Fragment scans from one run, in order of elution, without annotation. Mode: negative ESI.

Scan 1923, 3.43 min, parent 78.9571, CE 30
mz | I(rel) (%)
:--- | :---
63.9606 | 2.4
67.5634 | 2.8
67.5675 | 3.6
78.9572 | 100.0

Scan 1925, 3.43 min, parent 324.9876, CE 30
mz | I(rel) (%)
:--- | :---
78.9573 | 10.6
80.9149 | 11.1
87.9235 | 23.0
103.9184 | 54.8
104.9258 | 5.1
106.9417 | 11.5
123.9448 | 15.3
146.8820 | 8.8
148.0611 | 4.1
162.9165 | 4.9
173.9478 | 4.7
189.9945 | 37.9
190.8724 | 4.2
211.0003 | 5.3
212.0036 | 4.0
213.0042 | 25.7
236.0006 | 9.5
250.9982 | 29.2
251.9952 | 100.0
278.9928 | 13.0
279.9898 | 51.6
298.0007 | 49.4

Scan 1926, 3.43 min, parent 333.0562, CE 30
mz | I(rel) (%)
:--- | :---
61.9864 | 7.8
88.9862 | 38.9
89.0226 | 100.0
130.0490 | 14.9
243.0607 | 13.1

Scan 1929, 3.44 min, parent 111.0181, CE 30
mz | I(rel) (%)
:--- | :---
59.0120 | 0.7
67.0170 | 0.8
67.0283 | 0.8
68.0124 | 1.1
83.0117 | 0.9
111.0181 | 100.0

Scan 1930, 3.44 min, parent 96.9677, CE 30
mz | I(rel) (%)
:--- | :---
78.9572 | 100.0
96.9678 | 19.0

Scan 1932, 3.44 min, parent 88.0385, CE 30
mz | I(rel) (%)
:--- | :---
59.0119 | 4.5
60.9913 | 100.0
71.0119 | 20.3
88.0386 | 14.7

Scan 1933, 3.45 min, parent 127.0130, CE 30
mz | I(rel) (%)
:--- | :---
59.0118 | 3.5
82.0279 | 24.7
83.0481 | 6.8
84.0436 | 7.3
127.0131 | 100.0

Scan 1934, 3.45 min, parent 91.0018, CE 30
mz | I(rel) (%)
:--- | :---
60.9910 | 53.0
62.9957 | 100.0
65.0126 | 66.3

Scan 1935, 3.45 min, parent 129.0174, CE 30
mz | I(rel) (%)
:--- | :---
88.0385 | 100.0

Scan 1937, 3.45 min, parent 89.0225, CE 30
mz | I(rel) (%)
:--- | :---
60.9913 | 20.1
71.0120 | 3.9
87.0068 | 1.8
89.0226 | 100.0

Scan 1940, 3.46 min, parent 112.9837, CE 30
mz | I(rel) (%)
:--- | :---
68.9939 | 100.0
69.0328 | 16.8
71.0120 | 6.3
85.0278 | 16.5

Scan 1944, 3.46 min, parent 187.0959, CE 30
mz | I(rel) (%)
:--- | :---
59.0119 | 5.7
61.9866 | 9.1
87.9235 | 4.0
88.0385 | 8.7
97.0637 | 5.1
99.9239 | 30.0
115.9187 | 13.9
116.9270 | 11.5
125.0953 | 100.0
125.8715 | 7.0
126.0985 | 6.0
130.0491 | 16.1
141.8663 | 51.6
159.8772 | 30.1
159.8920 | 5.3
169.0849 | 4.1
187.0958 | 79.2

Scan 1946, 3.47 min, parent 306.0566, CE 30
mz | I(rel) (%)
:--- | :---
61.9866 | 100.0

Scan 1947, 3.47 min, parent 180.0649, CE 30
mz | I(rel) (%)
:--- | :---
72.0073 | 15.8
74.0228 | 2.5
93.0327 | 14.4
106.0402 | 2.5
119.0483 | 26.4
136.9079 | 2.6
163.0383 | 58.6
164.0414 | 4.6
180.0649 | 100.0

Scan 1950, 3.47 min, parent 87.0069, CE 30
mz | I(rel) (%)
:--- | :---
59.0120 | 2.9
63.2746 | 2.4
67.5049 | 5.9
67.5088 | 40.6
87.0069 | 100.0

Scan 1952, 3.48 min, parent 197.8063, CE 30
mz | I(rel) (%)
:--- | :---
88.0386 | 15.5
103.9183 | 12.9
122.8923 | 5.1
130.0491 | 26.5
141.9106 | 7.9
160.8403 | 36.1
162.8374 | 89.2
197.8063 | 100.0

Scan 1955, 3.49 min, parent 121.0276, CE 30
mz | I(rel) (%)
:--- | :---
61.9865 | 1.3
66.0331 | 1.2
94.0280 | 18.1
121.0276 | 100.0

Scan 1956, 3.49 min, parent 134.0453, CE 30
mz | I(rel) (%)
:--- | :---
92.0235 | 34.4
107.0344 | 17.8
134.0453 | 100.0

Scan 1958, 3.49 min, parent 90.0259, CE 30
mz | I(rel) (%)
:--- | :---
60.9912 | 4.6
61.9946 | 5.9
62.9956 | 2.0
68.0677 | 5.2
68.0718 | 4.8
88.0103 | 1.2
90.0259 | 100.0

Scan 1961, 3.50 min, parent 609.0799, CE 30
mz | I(rel) (%)
:--- | :---
78.9572 | 54.2
80.9613 | 9.3
96.9677 | 12.6
98.9718 | 6.4
111.0181 | 14.0
158.9236 | 28.4
160.9282 | 13.1
176.9341 | 14.1
178.9383 | 6.9
272.9561 | 13.4
273.9594 | 8.2
274.9606 | 14.3
275.9641 | 3.4
282.0382 | 12.4
283.0409 | 10.4
284.0418 | 11.5
285.0464 | 8.5
325.0321 | 3.1
326.0362 | 3.4
364.0074 | 3.9
365.0123 | 2.3
384.9839 | 7.6
385.9847 | 12.5
386.9872 | 21.3
387.9907 | 23.3
404.9970 | 8.5
405.9992 | 2.3
609.0795 | 100.0

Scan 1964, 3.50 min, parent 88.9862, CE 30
mz | I(rel) (%)
:--- | :---
59.0120 | 5.0
60.9913 | 100.0
71.0120 | 18.2
87.0069 | 12.7
88.9861 | 49.6

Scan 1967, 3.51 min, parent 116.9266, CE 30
mz | I(rel) (%)
:--- | :---
72.0073 | 1.8
73.0277 | 37.3
74.0230 | 1.9
99.0069 | 2.8
99.9239 | 13.0
100.9241 | 1.6
116.9267 | 100.0

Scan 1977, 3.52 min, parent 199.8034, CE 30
mz | I(rel) (%)
:--- | :---
66.0331 | 7.7
82.0280 | 18.6
88.9862 | 3.9
103.9183 | 7.0
110.0229 | 55.1
110.9681 | 6.6
122.0232 | 5.4
140.0335 | 5.4
143.9076 | 2.6
162.8373 | 64.4
164.8344 | 56.4
199.8034 | 100.0

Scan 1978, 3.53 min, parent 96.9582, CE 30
mz | I(rel) (%)
:--- | :---
78.9572 | 100.0
96.9583 | 42.6

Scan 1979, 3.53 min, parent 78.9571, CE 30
mz | I(rel) (%)
:--- | :---
63.9606 | 2.1
78.9572 | 100.0

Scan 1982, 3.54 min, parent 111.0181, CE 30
mz | I(rel) (%)
:--- | :---
67.0284 | 1.2
83.0482 | 0.7
94.8583 | 0.5
111.0181 | 100.0

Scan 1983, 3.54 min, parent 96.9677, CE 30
mz | I(rel) (%)
:--- | :---
78.9572 | 100.0
96.9678 | 18.9

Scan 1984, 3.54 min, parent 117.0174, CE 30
mz | I(rel) (%)
:--- | :---
72.0073 | 5.1
73.0277 | 100.0
74.0228 | 7.8
99.0070 | 8.2
99.9239 | 32.6
117.0175 | 21.8

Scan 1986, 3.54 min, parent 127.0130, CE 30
mz | I(rel) (%)
:--- | :---
82.0279 | 22.5
83.0121 | 4.6
83.0485 | 6.3
84.0436 | 9.5
86.0226 | 4.7
127.0130 | 100.0

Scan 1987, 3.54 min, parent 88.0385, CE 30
mz | I(rel) (%)
:--- | :---
60.9913 | 100.0
68.0483 | 10.9
68.0524 | 17.4
71.0120 | 17.1
88.0384 | 11.5

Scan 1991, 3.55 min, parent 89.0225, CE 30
mz | I(rel) (%)
:--- | :---
60.9913 | 12.5
71.0119 | 2.6
87.0070 | 3.1
89.0225 | 100.0

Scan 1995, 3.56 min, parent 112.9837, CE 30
mz | I(rel) (%)
:--- | :---
68.9939 | 100.0
69.0328 | 21.4
85.0276 | 15.3
112.9840 | 6.1

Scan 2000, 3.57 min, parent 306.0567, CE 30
mz | I(rel) (%)
:--- | :---
61.9866 | 100.0
143.0446 | 4.7

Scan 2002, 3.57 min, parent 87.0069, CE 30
mz | I(rel) (%)
:--- | :---
59.0120 | 3.9
64.8184 | 1.7
69.2344 | 3.6
69.2378 | 3.9
87.0069 | 100.0

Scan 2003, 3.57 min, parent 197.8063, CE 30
mz | I(rel) (%)
:--- | :---
103.9183 | 8.2
141.9106 | 4.3
160.8403 | 32.0
162.8373 | 87.3
197.8064 | 100.0

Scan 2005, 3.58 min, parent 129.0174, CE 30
mz | I(rel) (%)
:--- | :---
61.9865 | 6.3
85.0277 | 14.1
86.0593 | 6.4
88.0385 | 100.0
129.0175 | 7.8

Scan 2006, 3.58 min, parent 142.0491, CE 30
mz | I(rel) (%)
:--- | :---
94.8911 | 5.4
99.0429 | 9.8
114.0542 | 9.0
115.0706 | 5.8
142.0492 | 100.0

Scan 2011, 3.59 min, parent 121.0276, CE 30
mz | I(rel) (%)
:--- | :---
61.9865 | 1.1
66.0330 | 0.8
93.0329 | 0.8
94.0279 | 17.6
108.0198 | 0.9
121.0276 | 100.0

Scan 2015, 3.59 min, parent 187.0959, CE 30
mz | I(rel) (%)
:--- | :---
59.0119 | 5.6
61.9866 | 13.5
78.9570 | 5.3
84.9367 | 4.3
97.0638 | 4.4
99.9239 | 27.0
115.9186 | 15.7
116.9267 | 9.3
125.0953 | 100.0
125.8713 | 14.5
126.0985 | 5.8
141.8662 | 71.2
157.8613 | 10.6
159.8770 | 41.4
187.0958 | 83.3

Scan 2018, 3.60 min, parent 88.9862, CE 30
mz | I(rel) (%)
:--- | :---
59.0119 | 4.5
60.9914 | 100.0
71.0119 | 11.8
87.0070 | 14.7
88.9862 | 45.1

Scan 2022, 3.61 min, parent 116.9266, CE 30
mz | I(rel) (%)
:--- | :---
72.0072 | 1.4
73.0277 | 31.1
74.0230 | 2.9
99.0069 | 3.0
99.9240 | 14.4
100.9241 | 1.7
116.9267 | 100.0

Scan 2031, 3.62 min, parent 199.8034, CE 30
mz | I(rel) (%)
:--- | :---
66.0331 | 5.7
67.9252 | 2.8
82.0280 | 15.6
88.9863 | 3.0
103.9184 | 5.1
110.0229 | 45.9
110.9680 | 7.0
122.0227 | 5.7
140.0335 | 4.7
162.8374 | 63.4
164.8344 | 56.1
199.8034 | 100.0

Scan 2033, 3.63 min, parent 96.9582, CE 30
mz | I(rel) (%)
:--- | :---
78.9572 | 100.0
96.9582 | 45.5

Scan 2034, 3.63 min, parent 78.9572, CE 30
mz | I(rel) (%)
:--- | :---
63.9606 | 2.7
78.9572 | 100.0

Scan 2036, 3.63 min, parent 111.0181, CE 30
mz | I(rel) (%)
:--- | :---
67.0170 | 1.1
67.0282 | 1.1
67.0368 | 0.5
68.0124 | 0.8
68.0234 | 0.7
83.0485 | 0.8
111.0181 | 100.0

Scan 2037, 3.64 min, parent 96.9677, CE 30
mz | I(rel) (%)
:--- | :---
78.9572 | 100.0
96.9678 | 19.2

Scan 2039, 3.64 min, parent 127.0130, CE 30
mz | I(rel) (%)
:--- | :---
61.8994 | 3.6
73.8819 | 3.9
82.0279 | 26.7
82.8837 | 4.2
83.0490 | 4.3
84.0435 | 15.2
101.8721 | 3.4
127.0131 | 100.0

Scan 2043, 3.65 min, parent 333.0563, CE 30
mz | I(rel) (%)
:--- | :---
88.9862 | 40.9
89.0225 | 100.0
162.9240 | 6.9
220.9290 | 13.1
243.0607 | 17.5

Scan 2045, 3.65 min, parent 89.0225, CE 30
mz | I(rel) (%)
:--- | :---
60.9914 | 16.3
71.0119 | 3.4
87.0068 | 2.6
89.0225 | 100.0

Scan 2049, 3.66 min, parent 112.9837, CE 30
mz | I(rel) (%)
:--- | :---
67.9760 | 15.4
68.9939 | 100.0
69.0328 | 22.0
85.0277 | 16.2
112.9836 | 5.8

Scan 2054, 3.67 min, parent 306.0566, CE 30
mz | I(rel) (%)
:--- | :---
61.9866 | 100.0
143.0442 | 5.3

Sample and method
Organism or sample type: Homo sapiens
Preparation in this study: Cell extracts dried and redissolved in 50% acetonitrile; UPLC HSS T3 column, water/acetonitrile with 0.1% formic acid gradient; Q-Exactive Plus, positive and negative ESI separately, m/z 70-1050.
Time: 72 h pyruvate deprivation
Genotype: wild type (negative control shRNA)
Material: colorectal cancer cells
Strain: RKO
Method: negative mode, HSS T3 reversed phase
Treatment: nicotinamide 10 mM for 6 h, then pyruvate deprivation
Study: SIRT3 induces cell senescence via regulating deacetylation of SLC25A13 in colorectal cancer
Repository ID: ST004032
